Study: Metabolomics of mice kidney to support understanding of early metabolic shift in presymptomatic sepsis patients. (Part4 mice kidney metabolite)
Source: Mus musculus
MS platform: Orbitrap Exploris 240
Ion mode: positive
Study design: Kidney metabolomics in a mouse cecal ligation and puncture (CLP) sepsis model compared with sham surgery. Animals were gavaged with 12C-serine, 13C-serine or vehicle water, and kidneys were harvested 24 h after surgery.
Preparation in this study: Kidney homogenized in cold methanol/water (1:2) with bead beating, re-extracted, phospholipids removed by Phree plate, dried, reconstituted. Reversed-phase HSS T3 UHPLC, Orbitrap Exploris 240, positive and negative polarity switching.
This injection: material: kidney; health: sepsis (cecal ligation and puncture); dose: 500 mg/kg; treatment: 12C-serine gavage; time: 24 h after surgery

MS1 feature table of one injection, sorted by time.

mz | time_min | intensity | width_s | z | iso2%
168.063 | 5.43 | 1.4e6 | 3 | - | -
467.741 | 5.43 | 6.5e5 | 3 | 2 | -
71.049 | 5.43 | 6.1e5 | 3 | - | -
144.065 | 5.43 | 4.3e5 | 4 | - | -
278.117 | 5.43 | 4.0e5 | 3 | - | -
128.071 | 5.43 | 3.2e5 | 3 | - | -
326.146 | 5.43 | 3.0e5 | 3 | - | -
282.142 | 5.43 | 2.5e5 | 3 | - | -
372.704 | 5.43 | 2.0e5 | 3 | 2 | -
235.111 | 5.44 | 9.3e5 | 3 | 1 | -
391.896 | 5.44 | 3.7e5 | 3 | 3 | -
456.731 | 5.44 | 3.3e5 | 3 | - | -
320.097 | 5.44 | 2.8e5 | 3 | - | -
587.341 | 5.44 | 2.1e5 | 3 | 2 | -
147.047 | 5.46 | 1.3e6 | 3 | - | -
104.053 | 5.46 | 1.2e6 | 3 | - | -
334.186 | 5.46 | 1.0e6 | 3 | - | -
252.109 | 5.46 | 8.0e5 | 3 | - | -
373.256 | 5.46 | 5.6e5 | 3 | - | -
241.118 | 5.46 | 4.8e5 | 3 | - | -
318.202 | 5.46 | 3.8e5 | 4 | 1 | -
632.304 | 5.46 | 1.9e5 | 3 | - | -
281.113 | 5.47 | 3.8e5 | 3 | - | -
465.293 | 5.47 | 3.2e5 | 3 | - | -
298.150 | 5.47 | 3.2e5 | 3 | - | -
247.129 | 5.47 | 2.6e5 | 5 | - | -
338.171 | 5.47 | 2.5e5 | 3 | - | -
144.138 | 5.47 | 2.4e5 | 3 | - | -
361.198 | 5.48 | 9.9e5 | 3 | - | -
551.319 | 5.48 | 6.5e5 | 3 | 1 | -
265.195 | 5.48 | 5.5e5 | 3 | - | -
414.264 | 5.49 | 7.2e5 | 3 | 2 | -
340.198 | 5.49 | 4.8e5 | 3 | - | -
239.149 | 5.49 | 2.2e5 | 4 | - | -
501.719 | 5.50 | 7.3e5 | 3 | 2 | -
252.159 | 5.50 | 7.1e5 | 5 | 1 | -
267.098 | 5.50 | 6.8e5 | 3 | - | -
320.174 | 5.50 | 4.4e5 | 3 | - | -
393.224 | 5.50 | 3.8e5 | 3 | - | -
310.140 | 5.50 | 3.7e5 | 3 | - | -
286.140 | 5.50 | 3.2e5 | 3 | - | -
332.170 | 5.50 | 3.2e5 | 3 | - | -
401.287 | 5.50 | 2.8e5 | 3 | - | -
120.044 | 5.50 | 2.6e5 | 3 | - | -
612.304 | 5.50 | 2.5e5 | 3 | - | -
663.032 | 5.50 | 2.1e5 | 4 | 3 | -
304.150 | 5.50 | 2.1e5 | 4 | - | -
172.097 | 5.51 | 1.2e6 | 3 | - | -
219.134 | 5.51 | 1.2e6 | 3 | - | -
288.192 | 5.51 | 8.2e5 | 3 | - | -
304.176 | 5.51 | 4.4e5 | 3 | - | -
354.115 | 5.51 | 3.8e5 | 3 | - | -
158.100 | 5.51 | 3.8e5 | 5 | - | -
274.140 | 5.51 | 3.7e5 | 3 | - | -
434.280 | 5.51 | 3.5e5 | 3 | - | -
433.751 | 5.51 | 3.0e5 | 3 | - | -
133.061 | 5.51 | 2.8e5 | 3 | - | -
309.691 | 5.51 | 2.6e5 | 3 | - | -
325.149 | 5.51 | 2.4e5 | 3 | - | -
497.275 | 5.51 | 2.4e5 | 4 | - | -
199.144 | 5.51 | 2.4e5 | 3 | - | -
241.116 | 5.51 | 2.3e5 | 3 | - | -
497.526 | 5.51 | 2.1e5 | 3 | - | -
157.110 | 5.52 | 1.5e6 | 3 | 1 | 7
543.799 | 5.52 | 1.1e6 | 4 | 2 | -
231.134 | 5.52 | 1.1e6 | 3 | 1 | -
574.314 | 5.52 | 1.0e6 | 3 | 1 | -
274.061 | 5.52 | 9.9e5 | 3 | 1 | -
401.185 | 5.52 | 7.9e5 | 3 | - | -
387.272 | 5.52 | 6.7e5 | 3 | - | -
232.118 | 5.52 | 6.7e5 | 3 | - | -
156.104 | 5.52 | 6.2e5 | 3 | - | -
126.118 | 5.52 | 5.6e5 | 3 | - | -
137.087 | 5.52 | 5.4e5 | 3 | - | -
347.266 | 5.52 | 5.3e5 | 3 | - | -
573.306 | 5.52 | 4.0e5 | 3 | - | -
303.166 | 5.52 | 3.9e5 | 3 | - | -
175.134 | 5.52 | 3.1e5 | 3 | - | -
138.093 | 5.52 | 2.9e5 | 3 | - | -
370.208 | 5.52 | 2.5e5 | 3 | - | -
430.277 | 5.52 | 2.2e5 | 4 | - | -
474.257 | 5.52 | 2.0e5 | 3 | - | -
594.769 | 5.52 | 1.9e5 | 3 | - | -
276.155 | 5.53 | 6.6e5 | 3 | - | -
187.108 | 5.53 | 3.9e5 | 3 | - | -
521.252 | 5.55 | 1.5e6 | 3 | 2 | -
104.053 | 5.55 | 1.4e6 | 2 | - | -
232.154 | 5.55 | 5.2e5 | 3 | - | -
298.138 | 5.55 | 4.4e5 | 3 | - | -
298.115 | 5.55 | 3.1e5 | 3 | - | -
567.877 | 5.55 | 2.9e5 | 3 | - | -
719.422 | 5.55 | 1.9e5 | 3 | - | -
386.203 | 5.55 | 1.9e5 | 3 | - | -
227.139 | 5.56 | 1.5e6 | 3 | - | -
251.106 | 5.56 | 1.4e6 | 3 | - | -
171.113 | 5.56 | 7.5e5 | 3 | - | -
307.708 | 5.56 | 6.6e5 | 3 | - | -
231.084 | 5.56 | 6.2e5 | 3 | - | -
163.096 | 5.56 | 5.6e5 | 3 | - | -
191.091 | 5.56 | 4.0e5 | 3 | - | -
474.304 | 5.56 | 3.9e5 | 3 | - | -
134.081 | 5.56 | 3.7e5 | 3 | - | -
290.171 | 5.56 | 3.3e5 | 5 | - | -
389.253 | 5.56 | 3.1e5 | 3 | - | -
157.097 | 5.56 | 2.2e5 | 3 | - | -
131.049 | 5.57 | 1.4e6 | 3 | - | -
550.164 | 5.57 | 1.3e6 | 2 | - | -
266.011 | 5.57 | 1.1e6 | 3 | 1 | -
393.169 | 5.57 | 6.4e5 | 5 | 1 | -
434.240 | 5.57 | 5.1e5 | 3 | - | -
331.234 | 5.57 | 5.1e5 | 3 | - | -
317.182 | 5.57 | 4.7e5 | 3 | - | -
120.075 | 5.57 | 3.5e5 | 3 | - | -
421.256 | 5.57 | 3.5e5 | 3 | - | -
120.086 | 5.57 | 3.2e5 | 3 | - | -
331.198 | 5.57 | 3.1e5 | 3 | - | -
487.257 | 5.57 | 2.6e5 | 4 | 2 | -
107.049 | 5.57 | 2.4e5 | 3 | - | -
407.209 | 5.57 | 2.3e5 | 3 | - | -
389.238 | 5.57 | 2.3e5 | 3 | - | -
167.083 | 5.57 | 2.2e5 | 3 | - | -
268.127 | 5.57 | 2.0e5 | 5 | - | -
418.266 | 5.57 | 1.9e5 | 5 | - | -
170.081 | 5.58 | 1.2e6 | 3 | - | -
446.202 | 5.58 | 9.4e5 | 3 | - | -
385.085 | 5.58 | 8.0e5 | 3 | - | -
353.170 | 5.58 | 7.5e5 | 3 | - | -
347.193 | 5.58 | 7.4e5 | 3 | - | -
113.060 | 5.58 | 7.2e5 | 4 | - | -
247.111 | 5.58 | 7.1e5 | 10 | - | -
103.054 | 5.58 | 5.7e5 | 3 | - | -
375.224 | 5.58 | 4.8e5 | 3 | - | -
76.039 | 5.58 | 4.7e5 | 3 | - | -
142.086 | 5.58 | 4.7e5 | 3 | - | -
369.175 | 5.58 | 4.1e5 | 3 | - | -
349.154 | 5.58 | 3.9e5 | 2 | - | -
71.049 | 5.58 | 2.0e5 | 3 | - | -
272.106 | 5.59 | 1.3e6 | 3 | - | -
298.150 | 5.59 | 1.2e6 | 3 | - | -
303.105 | 5.59 | 9.8e5 | 3 | - | -
87.080 | 5.59 | 7.2e5 | 3 | - | -
263.113 | 5.59 | 6.8e5 | 3 | - | -
418.753 | 5.59 | 6.0e5 | 3 | 2 | -
158.081 | 5.59 | 5.9e5 | 3 | - | -
246.145 | 5.59 | 5.9e5 | 4 | - | -
271.109 | 5.59 | 4.2e5 | 3 | - | -
150.058 | 5.59 | 4.0e5 | 3 | - | -
245.102 | 5.59 | 3.9e5 | 3 | - | -
140.071 | 5.59 | 3.5e5 | 2 | - | -
159.029 | 5.59 | 3.5e5 | 3 | - | -
361.208 | 5.59 | 3.4e5 | 3 | - | -
384.772 | 5.59 | 3.2e5 | 3 | 2 | -
228.117 | 5.59 | 3.2e5 | 3 | - | -
437.215 | 5.59 | 2.6e5 | 3 | - | -
306.148 | 5.59 | 2.0e5 | 3 | - | -
643.391 | 5.60 | 1.0e6 | 3 | 2 | -
326.110 | 5.60 | 7.3e5 | 3 | - | -
555.307 | 5.60 | 6.6e5 | 3 | - | -
194.067 | 5.60 | 5.9e5 | 3 | - | -
361.245 | 5.60 | 3.2e5 | 4 | - | -
288.192 | 5.61 | 8.5e5 | 3 | - | -
542.330 | 5.61 | 7.4e5 | 3 | - | -
417.246 | 5.61 | 5.2e5 | 3 | 1 | -
608.320 | 5.61 | 4.7e5 | 3 | 2 | -
322.681 | 5.61 | 3.7e5 | 3 | - | -
429.266 | 5.61 | 3.7e5 | 3 | 3 | -
300.217 | 5.61 | 3.2e5 | 3 | - | -
213.160 | 5.61 | 2.4e5 | 3 | - | -
221.170 | 5.61 | 2.2e5 | 3 | - | -
382.162 | 5.61 | 2.1e5 | 4 | - | -
631.792 | 5.62 | 6.7e5 | 3 | 2 | -
282.143 | 5.62 | 4.4e5 | 3 | - | -
242.150 | 5.62 | 3.7e5 | 3 | - | -
416.262 | 5.62 | 3.5e5 | 3 | - | -
359.104 | 5.62 | 3.1e5 | 3 | - | -
345.224 | 5.62 | 2.3e5 | 3 | - | -
222.149 | 5.62 | 2.2e5 | 3 | - | -
386.756 | 5.62 | 1.9e5 | 3 | - | -
283.129 | 5.63 | 9.7e5 | 3 | - | -
132.102 | 5.63 | 4.7e5 | 7 | - | -
409.245 | 5.63 | 3.3e5 | 5 | - | -
225.121 | 5.63 | 2.6e5 | 3 | - | -
157.133 | 5.63 | 2.5e5 | 3 | - | -
376.212 | 5.63 | 1.9e5 | 3 | - | -
316.212 | 5.65 | 1.1e6 | 3 | - | -
399.266 | 5.65 | 1.1e6 | 3 | 2 | -
290.171 | 5.65 | 5.5e5 | 3 | 1 | -
385.735 | 5.65 | 3.7e5 | 3 | 2 | -
312.153 | 5.65 | 2.6e5 | 3 | - | -
334.197 | 5.65 | 2.6e5 | 3 | - | -
543.324 | 5.65 | 2.2e5 | 3 | - | -
221.092 | 5.65 | 2.2e5 | 3 | - | -
530.264 | 5.65 | 2.1e5 | 4 | 2 | -
460.259 | 5.65 | 1.9e5 | 3 | - | -
302.196 | 5.66 | 1.5e6 | 3 | 1 | -
275.100 | 5.66 | 1.4e6 | 3 | 1 | -
295.129 | 5.66 | 1.1e6 | 3 | 1 | -
136.076 | 5.66 | 7.0e5 | 3 | - | -
291.074 | 5.66 | 2.2e5 | 3 | - | -
214.107 | 5.67 | 8.3e5 | 6 | 1 | -
331.234 | 5.67 | 8.0e5 | 3 | - | -
286.176 | 5.67 | 7.7e5 | 3 | - | -
319.140 | 5.67 | 4.0e5 | 3 | - | -
432.208 | 5.67 | 3.7e5 | 3 | 1 | -
324.192 | 5.67 | 3.3e5 | 3 | - | -
665.880 | 5.67 | 2.7e5 | 3 | - | -
487.324 | 5.67 | 2.3e5 | 3 | - | -
318.202 | 5.67 | 2.3e5 | 3 | - | -
182.081 | 5.67 | 1.9e5 | 3 | - | -
465.743 | 5.67 | 1.9e5 | 3 | - | -
89.060 | 5.68 | 8.5e5 | 4 | - | -
272.106 | 5.68 | 8.0e5 | 3 | - | -
133.086 | 5.68 | 6.9e5 | 4 | - | -
398.142 | 5.68 | 5.9e5 | 3 | - | -
401.287 | 5.68 | 5.8e5 | 3 | - | -
254.100 | 5.68 | 5.4e5 | 3 | - | -
303.132 | 5.68 | 4.7e5 | 3 | - | -
217.105 | 5.68 | 4.2e5 | 4 | - | -
549.781 | 5.68 | 3.9e5 | 3 | 2 | -
232.118 | 5.68 | 3.3e5 | 3 | - | -
354.166 | 5.68 | 3.1e5 | 3 | - | -
177.112 | 5.68 | 3.1e5 | 4 | - | -
449.790 | 5.68 | 2.6e5 | 3 | - | -
529.310 | 5.68 | 2.4e5 | 3 | - | -
376.148 | 5.68 | 2.1e5 | 4 | - | -
274.176 | 5.68 | 2.0e5 | 3 | - | -
241.116 | 5.69 | 1.1e6 | 3 | - | -
324.156 | 5.69 | 1.1e6 | 3 | 1 | -
292.133 | 5.69 | 8.2e5 | 3 | - | -
375.729 | 5.69 | 7.5e5 | 3 | 2 | -
242.096 | 5.69 | 4.7e5 | 3 | - | -
189.123 | 5.69 | 4.6e5 | 3 | - | -
346.137 | 5.69 | 4.4e5 | 3 | - | -
501.315 | 5.69 | 4.4e5 | 3 | 1 | -
359.240 | 5.69 | 4.1e5 | 3 | - | -
173.128 | 5.69 | 3.5e5 | 3 | - | -
201.123 | 5.69 | 2.8e5 | 5 | - | -
389.251 | 5.69 | 2.4e5 | 3 | - | -
399.253 | 5.69 | 2.3e5 | 3 | - | -
143.118 | 5.69 | 2.0e5 | 3 | - | -
377.146 | 5.70 | 9.0e5 | 3 | - | -
418.907 | 5.70 | 5.5e5 | 3 | 3 | -
240.079 | 5.70 | 5.5e5 | 3 | - | -
100.076 | 5.70 | 5.2e5 | 4 | - | -
480.714 | 5.70 | 4.1e5 | 3 | 2 | -
529.821 | 5.70 | 4.1e5 | 3 | 2 | -
331.198 | 5.70 | 2.9e5 | 3 | - | -
373.208 | 5.70 | 2.5e5 | 4 | 1 | -
347.680 | 5.70 | 2.3e5 | 3 | - | -
437.251 | 5.70 | 2.2e5 | 3 | - | -
627.857 | 5.70 | 2.2e5 | 3 | 2 | -
444.293 | 5.70 | 2.1e5 | 3 | - | -
513.303 | 5.70 | 1.9e5 | 3 | - | -
494.747 | 5.70 | 1.9e5 | 3 | - | -
246.097 | 5.71 | 5.9e5 | 3 | - | -
248.113 | 5.71 | 4.4e5 | 3 | - | -
268.079 | 5.71 | 3.0e5 | 3 | - | -
334.197 | 5.71 | 2.8e5 | 3 | - | -
230.102 | 5.71 | 2.5e5 | 3 | - | -
286.182 | 5.73 | 1.5e6 | 3 | 2 | -
233.150 | 5.73 | 1.2e6 | 3 | 1 | -
546.794 | 5.73 | 5.7e5 | 3 | 2 | -
571.356 | 5.73 | 3.6e5 | 3 | - | -
464.770 | 5.73 | 3.1e5 | 3 | - | -
604.219 | 5.73 | 2.1e5 | 3 | - | -
212.092 | 5.73 | 2.0e5 | 4 | - | -
348.177 | 5.73 | 2.0e5 | 4 | - | -
430.303 | 5.73 | 1.9e5 | 3 | - | -
161.071 | 5.74 | 1.2e6 | 3 | - | -
72.081 | 5.74 | 1.1e6 | 3 | - | -
225.121 | 5.74 | 1.1e6 | 3 | - | -
268.127 | 5.74 | 9.0e5 | 3 | - | -
118.086 | 5.74 | 8.6e5 | 77 | - | -
229.118 | 5.74 | 6.3e5 | 3 | - | -
104.071 | 5.74 | 4.6e5 | 3 | - | -
340.198 | 5.74 | 4.3e5 | 3 | - | -
371.265 | 5.74 | 4.1e5 | 3 | - | -
317.161 | 5.74 | 3.4e5 | 2 | - | -
161.111 | 5.74 | 2.4e5 | 3 | - | -
228.134 | 5.74 | 2.1e5 | 3 | - | -
515.330 | 5.74 | 2.1e5 | 3 | - | -
373.281 | 5.75 | 1.6e6 | 4 | 1 | -
585.810 | 5.75 | 5.5e5 | 3 | 2 | -
442.266 | 5.75 | 5.1e5 | 3 | - | -
256.850 | 5.75 | 5.1e5 | 3 | 3 | -
421.255 | 5.75 | 4.6e5 | 3 | 2 | -
714.488 | 5.75 | 3.4e5 | 3 | 1 | -
535.328 | 5.75 | 2.5e5 | 3 | - | -
300.099 | 5.75 | 2.4e5 | 3 | - | -
505.226 | 5.75 | 2.3e5 | 3 | - | -
601.669 | 5.75 | 2.2e5 | 7 | 3 | -
413.607 | 5.75 | 2.0e5 | 3 | - | -
552.966 | 5.76 | 4.7e5 | 3 | 3 | -
345.250 | 5.76 | 4.5e5 | 3 | 1 | -
232.118 | 5.76 | 4.2e5 | 3 | - | -
505.256 | 5.76 | 3.2e5 | 3 | 2 | -
494.767 | 5.76 | 3.2e5 | 5 | - | -
558.325 | 5.76 | 2.6e5 | 3 | - | -
300.202 | 5.76 | 2.5e5 | 3 | - | -
281.150 | 5.77 | 1.3e6 | 3 | 1 | -
234.134 | 5.77 | 6.3e5 | 3 | - | -
504.282 | 5.77 | 6.0e5 | 4 | 1 | -
216.123 | 5.77 | 5.1e5 | 3 | - | -
474.258 | 5.77 | 4.8e5 | 3 | 2 | -
298.129 | 5.77 | 4.5e5 | 3 | - | -
430.230 | 5.77 | 4.2e5 | 3 | 2 | -
304.187 | 5.77 | 3.2e5 | 3 | - | -
520.254 | 5.77 | 2.6e5 | 3 | - | -
256.116 | 5.77 | 2.5e5 | 3 | - | -
638.799 | 5.77 | 2.4e5 | 3 | - | -
359.228 | 5.77 | 2.3e5 | 5 | - | -
396.740 | 5.77 | 2.0e5 | 3 | - | -
162.075 | 5.77 | 1.9e5 | 3 | - | -
401.287 | 5.78 | 7.1e5 | 3 | - | -
279.134 | 5.78 | 6.8e5 | 4 | 1 | -
302.160 | 5.78 | 4.6e5 | 3 | - | -
359.241 | 5.78 | 4.5e5 | 3 | - | -
473.308 | 5.78 | 4.2e5 | 3 | - | -
595.325 | 5.78 | 2.7e5 | 3 | - | -
292.130 | 5.78 | 2.7e5 | 5 | - | -
521.259 | 5.78 | 2.4e5 | 3 | - | -
382.197 | 5.78 | 2.1e5 | 4 | - | -
283.127 | 5.78 | 2.0e5 | 3 | - | -
258.074 | 5.79 | 1.2e6 | 3 | - | -
184.097 | 5.79 | 9.5e5 | 3 | - | -
290.171 | 5.79 | 4.9e5 | 3 | - | -
423.224 | 5.79 | 4.8e5 | 3 | 1 | -
422.246 | 5.79 | 4.6e5 | 3 | 3 | -
221.116 | 5.79 | 2.9e5 | 3 | - | -
393.225 | 5.79 | 2.4e5 | 4 | - | -
482.764 | 5.79 | 2.4e5 | 3 | 2 | -
312.153 | 5.79 | 2.4e5 | 3 | - | -
580.346 | 5.79 | 2.3e5 | 3 | - | -
538.783 | 5.79 | 2.2e5 | 3 | 2 | -
693.355 | 5.79 | 2.2e5 | 3 | - | -
395.229 | 5.79 | 2.1e5 | 3 | - | -
116.034 | 5.79 | 2.0e5 | 3 | - | -
444.245 | 5.79 | 1.9e5 | 3 | - | -
298.117 | 5.79 | 1.9e5 | 4 | - | -
664.786 | 5.79 | 1.9e5 | 5 | 2 | -
269.159 | 5.80 | 5.0e5 | 5 | 1 | -
554.626 | 5.80 | 4.1e5 | 3 | 3 | -
450.767 | 5.80 | 3.6e5 | 3 | 2 | -
449.783 | 5.80 | 3.5e5 | 3 | - | -
721.866 | 5.80 | 3.3e5 | 3 | 2 | -
333.156 | 5.80 | 2.9e5 | 3 | - | -
312.130 | 5.80 | 2.3e5 | 3 | - | -
591.299 | 5.80 | 2.1e5 | 3 | 2 | -
352.187 | 5.80 | 2.0e5 | 3 | - | -
516.755 | 5.82 | 1.0e6 | 3 | 2 | -
384.115 | 5.82 | 6.5e5 | 3 | 1 | -
542.337 | 5.82 | 5.1e5 | 3 | 3 | -
415.208 | 5.82 | 4.5e5 | 3 | - | -
331.198 | 5.82 | 3.4e5 | 4 | - | -
375.260 | 5.82 | 1.9e5 | 4 | - | -
379.198 | 5.82 | 1.9e5 | 3 | - | -
430.278 | 5.83 | 6.3e5 | 3 | - | -
206.139 | 5.83 | 5.6e5 | 4 | - | -
136.076 | 5.83 | 5.6e5 | 3 | - | -
104.071 | 5.83 | 4.6e5 | 5 | - | -
218.079 | 5.83 | 4.4e5 | 3 | - | -
427.583 | 5.83 | 3.6e5 | 3 | 3 | -
137.060 | 5.83 | 3.5e5 | 3 | - | -
640.871 | 5.83 | 3.1e5 | 3 | 2 | -
234.177 | 5.83 | 2.8e5 | 2 | - | -
104.053 | 5.83 | 2.6e5 | 3 | - | -
287.104 | 5.83 | 2.6e5 | 2 | - | -
350.174 | 5.83 | 1.9e5 | 3 | - | -
221.170 | 5.84 | 8.1e5 | 3 | - | -
288.192 | 5.84 | 8.0e5 | 3 | 1 | -
143.118 | 5.84 | 6.4e5 | 3 | - | -
404.193 | 5.84 | 4.7e5 | 3 | 1 | -
362.132 | 5.84 | 4.4e5 | 3 | - | -
297.145 | 5.84 | 4.3e5 | 3 | 1 | -
340.150 | 5.84 | 4.1e5 | 3 | - | -
366.219 | 5.84 | 3.6e5 | 3 | - | -
446.273 | 5.84 | 3.6e5 | 3 | - | -
211.105 | 5.84 | 3.5e5 | 3 | - | -
342.156 | 5.84 | 3.4e5 | 3 | - | -
213.160 | 5.84 | 2.8e5 | 5 | - | -
171.113 | 5.84 | 2.0e5 | 3 | - | -
247.129 | 5.85 | 7.9e5 | 3 | 1 | -
458.309 | 5.85 | 6.9e5 | 4 | 1 | -
120.081 | 5.85 | 6.8e5 | 6 | 1 | -
476.266 | 5.85 | 4.8e5 | 3 | - | -
254.094 | 5.85 | 3.8e5 | 3 | - | -
245.090 | 5.85 | 3.2e5 | 3 | - | -
373.280 | 5.85 | 2.8e5 | 3 | - | -
372.225 | 5.85 | 2.8e5 | 3 | - | -
284.134 | 5.85 | 2.5e5 | 3 | - | -
300.155 | 5.85 | 2.0e5 | 3 | - | -
405.271 | 5.86 | 9.9e5 | 2 | - | -
501.315 | 5.86 | 9.2e5 | 3 | 1 | -
523.257 | 5.86 | 9.1e5 | 3 | 2 | -
373.256 | 5.86 | 8.4e5 | 3 | 1 | -
568.809 | 5.86 | 7.0e5 | 3 | 2 | -
607.330 | 5.86 | 3.7e5 | 3 | 2 | -
345.213 | 5.86 | 3.3e5 | 3 | - | -
583.685 | 5.86 | 2.6e5 | 3 | 3 | -
382.245 | 5.86 | 2.4e5 | 3 | - | -
